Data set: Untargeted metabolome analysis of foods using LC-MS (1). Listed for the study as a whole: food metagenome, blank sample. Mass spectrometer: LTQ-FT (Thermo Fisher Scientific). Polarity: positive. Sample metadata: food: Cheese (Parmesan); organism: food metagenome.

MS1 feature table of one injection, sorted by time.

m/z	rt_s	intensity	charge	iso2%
949.009	2677	2.8e5	-	-
1164.350	2678	4.3e5	-	-
1018.933	2678	3.7e5	-	-
1164.920	2678	3.7e5	-	-
1069.453	2678	3.1e5	-	-
1164.063	2678	2.8e5	-	-
1006.940	2678	2.7e5	-	-
1018.805	2680	3.0e5	2	-
789.454	2680	2.6e5	-	-
923.986	2682	1.4e6	3	-
1108.983	2682	1.3e6	-	-
1109.183	2682	8.8e5	-	-
792.416	2682	8.4e5	-	-
923.818	2682	7.2e5	-	-
1108.582	2682	6.7e5	1	-
1109.384	2682	6.3e5	-	-
792.703	2682	5.4e5	-	-
1081.090	2682	4.6e5	3	-
1108.783	2683	1.4e6	1	-
904.978	2683	7.4e5	3	-
776.125	2683	7.0e5	-	-
792.129	2683	4.4e5	-	-
776.410	2683	2.7e5	-	-
905.145	2685	1.3e6	3	-
1192.654	2685	8.6e5	3	-
792.273	2685	7.8e5	-	-
792.560	2685	7.3e5	-	-
703.789	2685	6.5e5	-	-
1086.573	2685	4.4e5	-	-
1086.376	2685	4.4e5	-	-
1334.527	2685	4.3e5	-	-
1334.195	2685	4.1e5	-	-
1080.924	2685	3.6e5	3	-
1192.482	2685	3.6e5	3	-
776.270	2685	3.6e5	-	-
690.521	2685	3.3e5	-	-
904.810	2685	3.2e5	-	-
792.846	2685	3.0e5	-	-
1144.025	2685	2.8e5	-	-
1143.737	2685	2.7e5	-	-
633.687	2687	1.0e6	-	-
1022.417	2687	7.8e5	-	-
932.012	2687	7.7e5	2	-
1022.988	2687	7.5e5	-	-
702.987	2687	7.4e5	1	-
621.675	2687	5.2e5	3	-
878.484	2687	4.7e5	2	-
1085.773	2687	4.3e5	-	-
586.156	2687	3.9e5	3	-
380.211	2687	3.1e5	-	-
1171.310	2687	2.9e5	1	-
1431.590	2687	2.7e5	-	-
775.839	2687	2.7e5	-	-
1022.845	2688	1.3e6	-	-
746.211	2688	1.2e6	-	-
745.610	2688	9.2e5	1	-
746.413	2688	8.4e5	-	-
1022.403	2688	7.7e5	-	-
932.263	2688	7.7e5	-	-
878.734	2688	7.2e5	2	-
621.843	2688	5.5e5	-	-
1023.130	2688	5.3e5	-	-
775.982	2688	4.0e5	-	-
1022.273	2688	3.9e5	-	-
895.116	2688	3.7e5	-	-
894.866	2688	3.4e5	-	-
1036.738	2688	3.2e5	-	-
585.989	2688	3.1e5	3	-
1223.144	2688	2.8e5	-	-
1144.167	2688	2.8e5	-	-
931.760	2688	2.7e5	-	-
622.178	2688	2.7e5	-	-
1243.016	2688	2.6e5	-	-
1197.250	2688	2.6e5	-	-
1022.559	2690	1.1e6	-	-
855.783	2690	7.2e5	-	-
1085.975	2690	6.5e5	2	-
977.714	2690	6.3e5	-	-
772.231	2690	5.2e5	-	-
1074.095	2690	4.5e5	-	-
855.617	2690	4.5e5	3	-
856.117	2690	4.3e5	-	-
1222.894	2690	4.2e5	-	-
894.993	2690	4.1e5	-	-
1023.275	2690	4.1e5	-	-
932.765	2690	4.1e5	-	-
1027.143	2690	3.5e5	-	-
856.449	2690	3.2e5	-	-
772.431	2690	3.2e5	-	-
1222.146	2690	3.1e5	2	-
1266.377	2692	1.0e6	3	-
815.262	2692	1.0e6	3	-
978.714	2692	1.0e6	-	-
1086.177	2692	8.3e5	-	-
815.095	2692	7.5e5	3	-
997.538	2692	6.8e5	1	-
772.032	2692	6.2e5	-	-
1222.394	2692	5.8e5	-	-
997.287	2692	5.5e5	1	-
760.570	2692	5.2e5	-	-
